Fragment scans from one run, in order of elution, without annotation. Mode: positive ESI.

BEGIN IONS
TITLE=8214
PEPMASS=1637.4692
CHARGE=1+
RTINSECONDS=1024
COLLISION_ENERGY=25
830.7311 227
829.7280 999
574.4909 20
573.4871 135
554.5153 15
553.5121 25
552.5087 38
551.5054 100
239.2379 11
207.4203 11
92.1960 12
92.1886 29
END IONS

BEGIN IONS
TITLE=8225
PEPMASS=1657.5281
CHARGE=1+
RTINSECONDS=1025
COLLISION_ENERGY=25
579.5370 39
578.5245 107
577.5210 682
552.5086 147
551.5053 999
549.4913 22
523.4745 17
313.2737 13
265.2539 19
239.2379 58
137.8696 11
123.1175 18
109.1020 25
97.1021 16
95.0864 39
85.1020 19
83.0864 25
81.0708 24
END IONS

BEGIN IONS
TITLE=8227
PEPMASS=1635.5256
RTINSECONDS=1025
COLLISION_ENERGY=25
581.5438 15
580.5397 27
579.5369 16
554.5146 130
553.5114 559
552.5085 999
551.5057 680
525.4821 14
524.4774 27
523.4744 19
240.2412 40
239.2378 76
138.1207 12
137.1332 14
123.1176 26
109.1020 41
97.1020 24
96.0898 13
95.0864 58
85.1021 34
83.0865 37
81.0708 36
END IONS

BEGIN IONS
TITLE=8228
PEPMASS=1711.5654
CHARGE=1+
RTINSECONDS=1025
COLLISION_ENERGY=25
606.5572 32
605.5507 94
604.5406 441
603.5372 690
601.5202 39
580.5403 67
579.5349 166
578.5247 588
577.5212 999
576.5092 96
575.5059 140
552.5089 249
551.5057 451
265.2536 76
239.2383 69
135.1175 34
123.1176 37
109.1021 66
97.1021 43
95.0865 95
83.0865 55
81.0708 68
END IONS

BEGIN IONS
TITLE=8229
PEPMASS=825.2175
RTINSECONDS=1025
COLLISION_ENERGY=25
579.5369 23
551.5054 999
523.4744 24
313.2746 11
239.2379 79
137.8699 12
137.1334 14
123.1177 29
109.1020 44
97.1021 24
95.0864 63
85.1021 40
83.0865 38
81.0708 37
END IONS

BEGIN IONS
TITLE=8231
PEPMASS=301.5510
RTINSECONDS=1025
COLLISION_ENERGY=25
216.8183 842
176.8656 928
104.0853 999
END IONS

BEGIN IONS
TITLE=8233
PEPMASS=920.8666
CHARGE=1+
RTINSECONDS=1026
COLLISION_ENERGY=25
88.1130 999
END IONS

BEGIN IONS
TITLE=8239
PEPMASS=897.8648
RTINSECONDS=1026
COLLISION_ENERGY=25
829.7299 50
551.5012 14
90.1192 18
90.0923 13
89.1162 254
89.0719 14
88.1130 999
END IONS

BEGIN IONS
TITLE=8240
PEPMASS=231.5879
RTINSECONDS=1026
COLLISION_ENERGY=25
227.0271 862
213.1124 455
213.0768 369
189.1126 320
175.0974 999
161.0624 361
157.0865 353
129.0916 392
111.0814 668
110.9232 377
89.1068 283
83.0862 907
83.0115 303
END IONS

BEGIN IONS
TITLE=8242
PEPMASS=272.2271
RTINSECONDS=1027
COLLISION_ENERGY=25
255.1231 476
254.2480 999
237.1131 386
212.0744 644
167.1076 619
95.0862 417
81.0707 374
END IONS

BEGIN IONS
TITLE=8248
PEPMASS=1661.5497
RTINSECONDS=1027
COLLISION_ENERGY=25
581.5422 36
580.5348 151
579.5288 432
578.5247 639
577.5213 415
554.5149 121
553.5119 527
552.5087 999
551.5053 754
550.4939 32
549.4932 21
265.2536 23
240.2408 39
239.2377 87
137.1332 19
123.1176 30
109.1020 55
97.1021 40
95.0864 81
85.1021 38
83.0864 48
81.0708 51
END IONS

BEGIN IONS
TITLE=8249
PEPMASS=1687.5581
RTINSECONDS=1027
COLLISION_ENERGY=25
879.7432 85
606.5487 110
605.5449 380
604.5410 537
603.5371 321
581.5436 253
580.5392 521
579.5324 645
578.5236 630
577.5182 661
576.5092 451
575.5056 299
554.5143 111
553.5123 499
552.5089 999
551.5054 779
239.2377 110
109.1020 121
97.1020 77
95.0864 177
83.0864 95
81.0709 120
END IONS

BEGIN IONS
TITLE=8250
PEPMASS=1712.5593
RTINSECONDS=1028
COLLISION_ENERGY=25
606.5565 124
605.5473 355
604.5405 746
603.5367 697
602.5255 108
601.5215 94
581.5447 122
580.5402 489
579.5337 741
578.5248 893
577.5201 999
576.5089 504
575.5060 480
553.5126 155
552.5091 508
551.5051 649
239.2383 106
123.1175 77
109.1020 113
95.0864 179
83.0864 103
81.0709 119
END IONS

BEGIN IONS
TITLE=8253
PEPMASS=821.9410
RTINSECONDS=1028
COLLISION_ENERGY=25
623.0549 379
576.5089 559
552.4958 377
550.4894 371
548.4774 999
547.4725 699
522.4645 441
486.1472 363
379.9403 363
END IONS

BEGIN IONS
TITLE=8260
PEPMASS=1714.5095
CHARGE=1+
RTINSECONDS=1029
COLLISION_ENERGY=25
907.7758 312
881.7601 999
880.7568 32
879.7460 29
855.7440 499
829.7283 63
625.5184 53
605.5492 38
604.5422 27
603.5377 48
601.5189 34
599.5043 50
597.4892 37
580.5379 28
579.5350 99
578.5231 44
577.5200 92
575.5078 35
573.4880 30
552.5099 48
551.5043 109
97.9703 37
END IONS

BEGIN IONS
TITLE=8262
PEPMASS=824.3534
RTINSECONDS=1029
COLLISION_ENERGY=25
646.2289 43
551.5054 999
420.6527 40
239.2364 101
230.0861 53
186.1696 41
140.1105 40
85.1021 38
81.0705 64
END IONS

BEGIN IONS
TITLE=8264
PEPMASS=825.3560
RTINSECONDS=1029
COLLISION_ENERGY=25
579.5371 26
551.5054 999
523.4746 24
313.2754 11
239.2380 68
137.8700 13
137.1330 12
123.1176 26
109.1021 39
97.1020 23
95.0864 58
85.1021 34
83.0864 31
81.0708 36
END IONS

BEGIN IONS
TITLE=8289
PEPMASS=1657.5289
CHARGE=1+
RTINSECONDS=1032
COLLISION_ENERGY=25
847.7582 16
845.7375 17
832.7438 26
579.5364 74
577.5218 626
576.5041 20
575.5024 38
552.5103 27
551.5792 19
551.5059 999
551.4089 29
549.4889 43
523.4772 21
359.0312 19
301.5511 53
239.2378 69
109.1023 28
97.1021 17
95.0866 51
85.1021 23
83.0865 26
81.0710 30
END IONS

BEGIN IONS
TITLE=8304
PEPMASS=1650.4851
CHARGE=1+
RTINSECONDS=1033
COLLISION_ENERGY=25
844.7471 235
843.7432 999
830.7318 223
829.7281 972
601.5175 14
588.5057 11
587.5034 79
574.4920 23
573.4872 156
565.5211 56
559.4714 11
552.5087 19
551.5052 109
239.2379 15
210.9241 11
207.4206 11
95.0865 11
93.7534 11
93.7458 30
92.1961 11
92.1887 30
END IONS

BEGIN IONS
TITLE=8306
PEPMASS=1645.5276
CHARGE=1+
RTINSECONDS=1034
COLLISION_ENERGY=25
579.5373 89
565.5210 498
551.5055 999
537.4897 74
523.4753 21
301.5283 14
239.2379 61
137.8699 11
137.1331 13
123.1174 22
109.1020 25
97.1021 19
95.0864 39
85.1020 18
83.0865 22
81.0708 20
END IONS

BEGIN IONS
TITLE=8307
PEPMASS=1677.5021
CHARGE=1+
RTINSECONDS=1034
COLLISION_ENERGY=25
870.7628 160
869.7597 521
856.7473 262
855.7441 999
844.7480 162
843.7441 592
830.7316 86
829.7286 300
613.5186 22
600.5072 20
599.5038 102
587.5037 65
579.5357 16
577.5213 67
573.4873 97
565.5209 45
552.5101 16
551.5053 66
96.6371 18
95.0871 17
95.0799 35
93.7467 20
END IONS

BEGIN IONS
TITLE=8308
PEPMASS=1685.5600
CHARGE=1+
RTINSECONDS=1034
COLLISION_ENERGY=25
865.7650 82
605.5511 55
592.5423 88
591.5374 523
580.5400 33
579.5372 200
578.5243 75
577.5217 411
566.5250 147
565.5210 999
563.5066 114
552.5096 71
551.5056 359
537.4894 101
239.2380 62
123.1176 32
109.1021 52
97.1020 41
95.0864 79
85.1022 35
83.0864 45
81.0709 51
END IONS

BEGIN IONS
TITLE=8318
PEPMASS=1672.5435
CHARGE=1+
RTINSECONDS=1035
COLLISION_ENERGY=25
865.7680 52
592.5377 28
591.5374 170
579.5370 169
578.5253 140
577.5216 887
566.5243 90
565.5212 684
563.5074 42
552.5089 134
551.5057 999
549.4861 41
537.4895 75
301.5377 30
239.2382 88
123.1173 29
109.1022 44
97.1020 31
95.0866 77
85.1020 34
83.0863 35
81.0708 41
END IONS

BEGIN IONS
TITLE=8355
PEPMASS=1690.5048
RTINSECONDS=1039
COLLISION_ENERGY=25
581.5426 302
580.5398 999
579.5368 963
553.5120 153
552.5087 562
551.5055 579
313.2747 16
268.2726 14
267.2693 33
240.2412 37
239.2378 106
137.1331 28
125.1332 14
123.1176 47
111.1176 25
109.1020 69
97.1020 56
96.0897 14
95.0864 105
85.1021 60
83.0864 63
81.0708 66
END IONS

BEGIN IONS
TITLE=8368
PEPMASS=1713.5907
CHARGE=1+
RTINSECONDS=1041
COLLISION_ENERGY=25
606.5558 39
605.5527 462
580.5405 73
579.5366 999
578.5249 29
577.5212 415
552.5082 20
551.5054 331
313.2747 12
267.2689 22
265.2535 26
239.2379 45
144.8765 10
137.1333 14
123.1176 23
111.1176 15
109.1020 38
97.1021 31
95.0864 51
85.1021 23
83.0865 30
81.0708 31
END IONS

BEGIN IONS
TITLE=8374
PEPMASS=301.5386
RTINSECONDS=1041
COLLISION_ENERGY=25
144.8812 999
107.0269 860
95.0867 995
END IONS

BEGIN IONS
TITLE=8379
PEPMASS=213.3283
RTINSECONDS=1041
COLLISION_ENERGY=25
197.1877 977
164.0947 735
110.9190 999
94.4411 708
87.6392 664
END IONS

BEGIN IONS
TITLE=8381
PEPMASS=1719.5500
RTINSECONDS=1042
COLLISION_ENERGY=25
884.7784 126
883.7753 999
858.7640 75
857.7598 591
627.5356 51
608.5628 25
607.5599 41
606.5572 42
605.5529 41
601.5195 84
599.5040 39
582.5465 52
581.5431 96
580.5391 119
579.5347 133
578.5243 40
577.5209 40
573.4868 27
553.5126 29
552.5087 34
551.5058 33
98.1939 33
END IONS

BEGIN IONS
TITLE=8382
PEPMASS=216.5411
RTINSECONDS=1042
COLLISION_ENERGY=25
199.0977 999
174.1475 535
173.0822 642
156.1033 576
155.0713 792
76.9793 587
75.0475 490
END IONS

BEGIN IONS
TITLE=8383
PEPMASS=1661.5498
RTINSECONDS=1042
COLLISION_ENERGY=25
581.5441 24
580.5406 334
579.5372 524
553.5118 44
552.5090 559
551.5056 999
524.4760 11
523.4745 22
313.2755 11
267.2701 15
240.2413 16
239.2379 84
137.8697 11
137.1336 14
123.1174 31
111.1176 11
109.1021 47
97.1022 28
95.0865 62
85.1022 37
83.0865 39
81.0708 35
END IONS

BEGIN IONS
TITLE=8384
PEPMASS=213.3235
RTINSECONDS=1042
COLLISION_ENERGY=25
195.1387 485
185.0995 378
177.0916 999
149.0972 427
135.1184 602
83.0864 386
END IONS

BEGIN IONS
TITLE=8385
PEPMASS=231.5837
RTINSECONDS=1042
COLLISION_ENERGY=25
213.0776 608
175.0976 999
139.0758 392
122.0294 370
111.0814 612
88.9394 340
83.0867 840
END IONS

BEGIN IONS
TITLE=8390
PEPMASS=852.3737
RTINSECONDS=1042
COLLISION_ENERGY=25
728.0298 32
579.5375 999
554.6113 22
551.5051 568
407.9755 21
239.2378 48
154.9905 18
95.0861 21
END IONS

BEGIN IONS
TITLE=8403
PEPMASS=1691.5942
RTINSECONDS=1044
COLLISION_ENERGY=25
883.7751 18
857.7597 29
855.7440 46
582.5463 127
581.5429 575
580.5401 999
579.5370 671
554.5152 60
553.5120 282
552.5089 544
551.5057 401
267.2691 23
240.2411 36
239.2379 70
137.1331 20
123.1176 34
109.1020 50
97.1020 38
95.0864 75
85.1021 43
83.0865 44
81.0708 45
END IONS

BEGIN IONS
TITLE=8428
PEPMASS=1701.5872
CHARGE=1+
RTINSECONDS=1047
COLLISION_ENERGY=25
607.5685 25
605.5534 23
594.5591 38
593.5530 438
591.5347 28
580.5401 38
579.5371 999
578.5245 69
577.5219 108
566.5249 23
565.5214 366
552.5098 64
551.5058 488
267.2690 24
239.2381 58
123.1177 32
109.1019 43
97.1021 35
95.0864 59
85.1022 37
83.0865 40
81.0708 40
END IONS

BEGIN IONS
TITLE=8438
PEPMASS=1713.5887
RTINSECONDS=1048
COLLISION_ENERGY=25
606.5558 62
605.5533 459
604.5379 42
603.5363 71
593.5535 51
580.5390 111
579.5371 999
578.5259 144
577.5219 595
575.5072 39
565.5186 47
552.5100 63
551.5059 351
301.5611 43
267.2692 38
239.2390 51
109.1024 48
97.1021 44
95.0863 71
85.1021 37
83.0863 54
81.0709 53
END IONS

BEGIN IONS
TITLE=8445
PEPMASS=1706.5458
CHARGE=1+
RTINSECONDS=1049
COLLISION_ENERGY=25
898.7958 16
873.7802 20
872.7780 225
871.7748 999
858.7630 188
857.7590 982
856.7480 54
855.7444 28
615.5349 55
602.5214 18
601.5191 125
593.5526 35
587.5034 45
580.5402 18
579.5371 88
573.4877 54
565.5207 28
551.5054 37
217.9319 11
96.8605 32
95.3032 31
95.0863 13
END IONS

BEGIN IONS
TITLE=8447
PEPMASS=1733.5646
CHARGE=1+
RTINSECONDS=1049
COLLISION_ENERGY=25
898.7943 62
897.7910 356
884.7778 150
883.7751 999
882.7681 31
881.7585 17
872.7786 102
871.7756 617
858.7608 33
857.7595 211
627.5350 57
615.5358 35
605.5535 34
601.5191 70
599.5036 50
593.5533 29
587.5036 26
579.5366 56
577.5225 27
565.5221 21
98.1942 34
96.8610 20
END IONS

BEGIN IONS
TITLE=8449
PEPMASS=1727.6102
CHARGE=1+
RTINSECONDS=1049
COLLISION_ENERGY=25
619.5692 51
606.5553 96
605.5532 642
594.5566 78
593.5530 527
591.5375 139
580.5403 137
579.5370 999
578.5248 91
577.5214 518
566.5225 56
565.5209 337
551.5055 163
265.2534 43
239.2380 54
123.1177 45
109.1020 62
97.1021 53
95.0864 96
85.1021 49
83.0865 55
81.0709 62
END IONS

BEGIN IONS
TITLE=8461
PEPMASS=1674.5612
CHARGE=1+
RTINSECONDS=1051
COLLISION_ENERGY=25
867.7836 41
607.5680 20
594.5569 72
593.5533 380
580.5405 64
579.5379 385
566.5256 50
565.5213 400
552.5094 169
551.5058 999
523.4788 31
301.5384 20
239.2381 71
137.8705 13
123.1180 28
111.1180 15
109.1021 39
97.1021 23
95.0864 56
85.1021 30
83.0864 29
81.0709 35
END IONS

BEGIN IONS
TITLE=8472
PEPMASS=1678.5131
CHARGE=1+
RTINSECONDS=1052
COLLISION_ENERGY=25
872.7778 156
871.9724 19
871.7760 999
858.7594 30
857.7595 155
856.7497 16
844.7470 21
843.7427 155
830.7335 159
829.7289 888
615.5344 39
601.5193 57
593.5551 27
587.5040 37
579.5374 33
573.4873 128
565.5218 32
552.5092 14
551.5065 86
301.5581 39
96.8611 33
92.1893 30
END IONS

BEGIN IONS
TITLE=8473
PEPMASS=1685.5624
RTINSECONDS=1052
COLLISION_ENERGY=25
605.5535 242
604.5402 27
603.5400 41
580.5395 24
579.5367 716
578.5252 121
577.5218 912
576.5129 19
575.5043 22
552.5082 79
551.5057 999
549.4912 37
313.2737 22
265.2545 26
239.2376 72
123.1178 27
109.1021 39
97.1021 36
95.0865 68
85.1022 28
83.0864 38
81.0710 44
END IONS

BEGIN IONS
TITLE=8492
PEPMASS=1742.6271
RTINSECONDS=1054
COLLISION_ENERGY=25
633.5847 21
608.5719 57
607.5685 401
606.5568 85
605.5531 616
580.5405 137
579.5369 999
578.5256 48
577.5215 340
551.5057 106
267.2690 41
265.2533 29
239.2380 36
137.1331 17
123.1175 30
111.1178 22
109.1020 45
97.1021 42
95.0864 70
85.1021 35
83.0864 38
81.0708 41
END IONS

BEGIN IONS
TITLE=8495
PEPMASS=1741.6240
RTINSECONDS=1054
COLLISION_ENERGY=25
608.5723 50
607.5687 409
606.5609 35
605.5536 547
604.5410 45
603.5383 81
580.5403 73
579.5371 999
578.5269 61
577.5213 400
575.5065 52
551.5046 92
267.2701 38
265.2542 28
239.2373 40
123.1176 31
109.1022 50
97.1024 42
95.0865 84
85.1021 40
83.0865 42
81.0709 51
END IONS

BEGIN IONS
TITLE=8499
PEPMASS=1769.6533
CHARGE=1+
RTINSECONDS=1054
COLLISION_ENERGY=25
633.5846 60
608.5714 61
607.5679 880
606.5563 74
605.5528 999
580.5410 52
579.5368 781
577.5224 13
341.3065 19
267.2691 53
265.2535 29
239.2378 18
151.3812 12
137.1332 17
123.1176 30
111.1176 23
109.1020 46
97.1021 47
95.0864 67
85.1021 34
83.0865 42
81.0708 42
END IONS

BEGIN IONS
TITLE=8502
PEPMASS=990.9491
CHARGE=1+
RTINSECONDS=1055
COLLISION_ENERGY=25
301.5566 18
127.0732 22
102.1286 999
85.1021 11
END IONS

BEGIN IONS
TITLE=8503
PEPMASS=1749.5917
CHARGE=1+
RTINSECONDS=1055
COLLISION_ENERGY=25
886.7936 93
885.7903 999
629.5507 50
610.5782 30
609.5753 51
608.5720 52
607.5685 52
601.5190 81
583.5499 14
582.5466 49
581.5434 93
580.5404 94
579.5370 94
221.4355 11
109.1020 10
98.4258 11
98.4177 31
95.0864 13
END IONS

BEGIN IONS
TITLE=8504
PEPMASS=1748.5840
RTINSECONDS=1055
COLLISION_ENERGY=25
885.7902 549
610.5777 181
609.5744 461
608.5714 565
607.5681 300
601.5189 45
583.5491 44
582.5460 280
581.5427 760
580.5399 999
579.5369 571
268.2724 39
267.2690 53
239.2377 44
123.1175 46
111.1175 33
109.1019 68
97.1020 63
95.0864 100
85.1021 65
83.0864 60
81.0708 66
END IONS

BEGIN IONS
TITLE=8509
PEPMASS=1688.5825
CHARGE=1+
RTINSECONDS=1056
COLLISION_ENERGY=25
608.5720 62
607.5688 412
580.5401 106
579.5370 821
552.5090 127
551.5056 999
523.4744 28
313.2780 11
267.2697 28
239.2379 64
137.8695 10
137.1334 17
123.1175 28
111.1179 16
109.1021 37
97.1021 31
95.0865 55
85.1022 36
83.0865 33
81.0709 34
END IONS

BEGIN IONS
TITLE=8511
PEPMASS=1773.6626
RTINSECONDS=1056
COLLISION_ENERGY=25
634.5889 36
610.5780 101
609.5753 439
608.5710 894
607.5644 999
606.5565 871
605.5534 567
582.5468 61
581.5435 338
580.5405 662
579.5371 474
268.2727 39
267.2690 67
265.2535 31
123.1177 44
111.1175 39
109.1020 78
97.1021 76
95.0864 109
85.1021 59
83.0865 54
81.0708 72
END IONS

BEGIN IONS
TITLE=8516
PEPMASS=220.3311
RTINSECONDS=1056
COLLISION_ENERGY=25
137.9156 749
98.2600 999
82.7717 806
80.6122 776
END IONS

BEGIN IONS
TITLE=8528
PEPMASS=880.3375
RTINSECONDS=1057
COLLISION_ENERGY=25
790.4910 313
606.5558 999
605.5540 873
592.8169 289
586.2974 307
580.5415 601
579.5367 825
578.5219 722
577.5129 519
538.0046 320
421.8039 317
375.9488 317
125.0384 311
END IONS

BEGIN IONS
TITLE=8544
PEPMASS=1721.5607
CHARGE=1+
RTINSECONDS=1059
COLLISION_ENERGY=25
887.7953 13
886.7942 183
885.7899 999
884.7830 50
883.7776 26
859.7682 16
858.7632 178
857.7589 946
856.7487 30
855.7446 16
629.5501 52
607.5685 33
602.5233 24
601.5190 176
580.5403 26
579.5366 114
573.4872 44
551.5057 33
221.4357 11
98.4177 32
95.3032 30
95.0864 14
END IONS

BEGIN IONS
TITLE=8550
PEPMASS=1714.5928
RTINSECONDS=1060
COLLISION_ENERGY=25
607.5677 102
606.5552 48
605.5531 437
580.5403 95
579.5367 999
578.5261 60
577.5212 541
552.5081 43
551.5055 387
313.2751 16
267.2687 24
265.2533 29
239.2379 54
137.1328 18
123.1176 32
111.1177 19
109.1020 45
97.1021 39
95.0864 67
85.1020 26
83.0864 35
81.0708 42
END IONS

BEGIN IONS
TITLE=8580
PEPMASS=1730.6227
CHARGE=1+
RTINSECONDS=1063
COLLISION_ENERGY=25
895.8094 30
622.5881 28
621.5850 175
608.5727 52
607.5683 337
594.5569 95
593.5528 689
580.5402 125
579.5369 999
578.5245 20
565.5192 34
552.5096 57
551.5056 427
267.2692 30
239.2375 48
123.1175 30
109.1019 39
97.1021 39
95.0864 67
85.1022 41
83.0864 37
81.0707 43
END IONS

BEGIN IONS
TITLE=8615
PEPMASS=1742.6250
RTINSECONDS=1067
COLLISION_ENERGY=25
635.5984 34
608.5725 133
607.5684 999
605.5533 75
580.5417 26
579.5369 171
578.5248 104
577.5213 784
552.5097 48
551.5056 389
549.4882 24
267.2690 42
265.2536 28
239.2375 41
123.1176 32
111.1176 19
109.1020 55
97.1020 43
95.0864 69
85.1021 33
83.0865 37
81.0708 43
END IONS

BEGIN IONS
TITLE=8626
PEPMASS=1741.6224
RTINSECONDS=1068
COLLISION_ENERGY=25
635.6033 27
608.5698 43
607.5685 999
606.5585 23
605.5511 102
580.5366 39
579.5364 222
577.5212 763
576.5051 36
575.5071 70
551.5053 367
549.4894 28
267.2701 32
239.2382 33
228.9834 21
123.1177 28
109.1019 49
97.1021 38
95.0863 74
85.1020 32
83.0865 42
81.0710 45
END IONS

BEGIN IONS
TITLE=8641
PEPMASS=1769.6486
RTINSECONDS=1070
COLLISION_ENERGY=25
608.5764 89
607.5682 999
606.5558 63
605.5528 587
604.5389 65
603.5380 80
580.5433 53
579.5364 568
578.5221 64
577.5213 342
575.5023 62
551.5071 30
301.5385 57
267.2699 60
239.2387 27
123.1176 54
109.1020 45
97.1020 43
95.0863 85
85.1018 33
83.0864 38
81.0708 44
END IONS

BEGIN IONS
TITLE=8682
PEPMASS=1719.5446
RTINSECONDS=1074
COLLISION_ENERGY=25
885.7896 50
884.7783 177
883.7756 999
858.7647 99
857.7599 599
856.7490 29
855.7450 73
627.5350 49
608.5721 25
607.5688 19
605.5525 32
601.5192 95
599.5039 48
581.5437 48
580.5406 93
579.5373 113
577.5215 30
573.4870 32
552.5086 28
551.5058 41
98.1944 36
95.3039 22
END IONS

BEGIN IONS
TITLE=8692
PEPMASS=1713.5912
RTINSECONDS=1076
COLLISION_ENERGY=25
607.5656 55
606.5546 31
605.5524 454
604.5380 31
603.5345 54
580.5384 66
579.5369 999
578.5259 132
577.5210 583
575.5037 37
552.5059 59
551.5054 377
301.5478 70
265.2530 41
239.2379 38
123.1174 35
109.1017 40
97.1018 30
95.0865 78
85.1019 30
83.0864 33
81.0708 49
END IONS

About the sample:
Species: Mus musculus
Mass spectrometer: Thermo Q Exactive Plus Orbitrap
Run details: treatment: normal diet; method: positive mode, reversed phase C18; time: 16 weeks; material: liver; genotype: LBP overexpression knock-in (LBP KI/KI); chromatography: Reversed phase; ACQUITY UPLC CSH C18 (100 x 2.1mm,1.7um)
Study: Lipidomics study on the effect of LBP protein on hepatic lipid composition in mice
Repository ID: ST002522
